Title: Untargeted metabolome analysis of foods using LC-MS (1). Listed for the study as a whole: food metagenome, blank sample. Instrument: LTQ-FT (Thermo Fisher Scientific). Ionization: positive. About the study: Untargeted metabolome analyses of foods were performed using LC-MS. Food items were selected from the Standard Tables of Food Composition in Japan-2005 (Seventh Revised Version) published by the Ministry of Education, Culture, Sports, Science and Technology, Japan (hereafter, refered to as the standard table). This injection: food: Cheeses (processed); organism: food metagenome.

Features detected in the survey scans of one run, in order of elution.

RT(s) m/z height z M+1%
2906 1156.420 6.0e6 1 59
2906 964.435 5.1e6 - -
2906 1051.383 4.6e6 1 46
2906 1052.202 3.4e6 - -
2906 890.095 2.9e6 - -
2906 963.850 2.8e6 3 228
2906 890.172 2.8e6 - -
2906 890.327 1.6e6 - -
2907 1156.719 2.0e7 - -
2907 1285.354 1.7e7 - -
2907 1051.565 1.3e7 - -
2907 1285.577 1.0e7 - -
2907 1157.220 8.2e6 - -
2907 964.102 6.2e6 - -
2907 1157.320 4.6e6 - -
2907 889.941 2.6e6 - -
2909 1285.689 5.9e6 - -
2909 964.519 2.9e6 - -
2909 1156.319 2.7e6 - -
2909 1284.689 2.4e6 - -
2909 826.801 1.6e6 - -
2912 1051.293 1.7e6 - -
2916 905.436 2.2e6 1 54
2918 905.476 4.2e7 1 51
2918 453.242 8.6e6 2 48
2921 1185.754 8.4e6 3 127
2921 1185.533 2.2e6 - -
2922 1067.479 1.1e7 - -
2922 1067.880 4.4e6 1 7
2922 1067.079 3.1e6 1 67
2922 1067.980 3.1e6 1 14
2922 671.414 2.2e6 1 39
2922 970.892 1.9e6 - -
2924 1186.198 1.1e7 - -
2924 1067.579 1.1e7 - -
2924 1185.865 1.0e7 1 5
2924 1067.379 1.0e7 1 3
2924 1067.279 9.2e6 2 67
2924 970.619 4.6e6 - -
2924 970.346 3.7e6 - -
2924 1186.533 3.4e6 1 10
2925 1334.098 1.0e7 1 5
2925 1333.973 1.0e7 1 9
2925 1333.848 7.4e6 2 102
2925 1067.180 5.5e6 2 146
2925 1185.644 5.1e6 3 251
2925 1334.598 4.7e6 - -
2925 970.437 4.2e6 - -
2925 1333.725 3.4e6 2 242
2925 1333.600 1.6e6 - -
2927 1334.472 5.1e6 - -
2927 970.528 5.0e6 - -
2927 970.710 3.5e6 - -
2927 970.254 2.6e6 - -
2928 970.801 3.6e6 - -
2928 1186.645 1.6e6 - -
2930 997.580 3.9e6 2 125
2931 678.361 7.7e6 2 72
2933 628.341 1.4e7 2 68
2933 1255.679 4.7e6 1 72
2933 1354.607 2.1e6 - -
2934 1354.358 2.1e6 1 11
2936 1354.232 1.8e6 2 92
2957 1155.018 2.4e6 - -
2957 1155.118 2.0e6 - -
2957 1154.917 1.8e6 - -
2957 1443.389 1.8e6 - -
2959 1154.818 1.6e6 2 75
2971 1113.198 2.4e6 1 8
2971 1113.398 2.1e6 - -
2971 1112.998 2.0e6 1 24
2971 1113.600 1.5e6 - -
2979 715.912 1.7e6 2 72
2981 1498.469 2.2e6 1 40
2983 891.477 2.0e7 2 106
2983 1498.803 1.9e6 - -
2987 1124.102 9.1e6 1 17
2987 1123.853 6.4e6 2 126
2987 1124.604 6.0e6 1 5
2987 1123.605 2.5e6 - -
2995 703.082 9.1e6 3 133
2995 1054.063 1.6e6 2 111
2997 1054.118 2.5e7 2 138
2997 1298.454 1.7e6 1 27
3002 1074.331 1.7e6 1 12
3006 966.771 2.5e7 2 97
3006 1288.366 6.2e6 3 243
3006 773.821 2.1e6 1 11
3006 966.975 1.5e6 1 9
3008 967.021 3.1e7 1 8
3008 967.524 1.4e7 1 2
3008 966.524 9.5e6 - -
3008 773.620 1.5e6 1 19
3011 1288.332 2.6e6 - -
3013 931.267 5.4e6 2 90
3013 1241.022 2.3e6 3 207
3015 931.517 6.5e6 1 11
3015 932.019 2.5e6 - -
3016 931.017 2.2e6 - -
3027 677.876 5.1e6 2 73
3029 734.902 1.1e7 2 86
3036 776.926 9.0e6 2 91
3037 1355.074 4.9e6 3 280
3039 1017.051 2.1e7 1 9
3039 1016.801 1.6e7 2 100
3039 1017.553 9.4e6 1 3
3039 1355.032 1.6e6 - -
3041 1016.554 5.8e6 - -
3041 796.438 1.6e6 - -
3043 995.797 4.3e6 1 3
3043 1326.062 2.0e6 3 244
3043 770.483 1.7e6 1 40
3045 995.295 8.6e6 1 11
3045 995.045 7.1e6 2 97
3045 994.796 2.7e6 - -
3056 968.583 3.8e6 1 52
3058 1087.108 2.0e6 2 122
3087 914.505 8.4e6 3 164
3090 527.780 1.9e6 1 9
3092 1371.261 4.4e6 2 160
3099 1052.543 1.8e8 1 62
3099 526.776 3.0e7 2 59
3104 1127.661 2.3e6 2 125
3106 1327.743 4.8e6 2 163
3110 885.494 9.7e6 3 152
3119 1158.641 4.8e6 2 143
3121 772.761 4.0e6 3 134
3137 717.388 1.8e6 2 75
3145 665.460 1.9e6 1 32
3152 850.991 5.0e6 2 105
3158 1114.098 1.6e7 2 67
3158 1113.851 1.1e7 2 141
3158 1113.604 4.2e6 - -
3165 1101.620 3.7e6 2 131
3165 734.747 3.6e6 3 128
3192 1109.612 2.0e6 1 14
3192 1064.078 1.7e6 2 97
3194 1064.329 2.0e6 1 14
3198 809.486 2.6e6 2 99
3207 932.197 9.1e6 3 183
3210 1397.797 2.9e6 2 170
3225 957.522 5.9e6 1 5
3225 956.521 4.7e6 - -
3225 1275.029 4.5e6 3 247
3227 957.019 1.4e7 1 8
3227 956.769 1.2e7 2 84
3229 1274.998 2.4e6 - -
3244 1342.395 9.7e6 1 23
3244 1343.066 4.8e6 1 8
3244 1341.737 2.5e6 - -
3250 1007.048 1.2e7 1 11
3250 1006.798 9.1e6 2 101
3250 1007.551 5.2e6 1 5
3252 1006.550 3.3e6 - -
3252 1341.706 2.0e6 - -
3260 1342.729 7.5e6 - -
3260 1342.065 6.8e6 - -
3260 985.293 5.5e6 1 10
3260 985.043 4.6e6 2 93
3262 984.794 1.8e6 - -
3263 985.795 2.6e6 - -
3263 1312.725 1.5e6 3 250
3275 878.431 2.0e6 1 42
3287 1002.560 1.8e6 1 11
3290 1199.617 1.6e6 1 74
3292 600.310 1.5e6 2 72
3346 832.441 1.8e7 2 94
3346 840.957 1.7e6 2 92
3457 1034.806 2.5e6 1 10
3457 1034.557 1.9e6 2 114
3745 1124.563 2.5e6 1 67
3745 562.786 2.5e6 2 62
4388 253.085 5.7e6 1 11
5613 743.541 4.1e6 1 22
5722 716.522 5.3e6 1 37
5724 742.537 9.2e6 - -
6017 675.543 1.6e6 - -
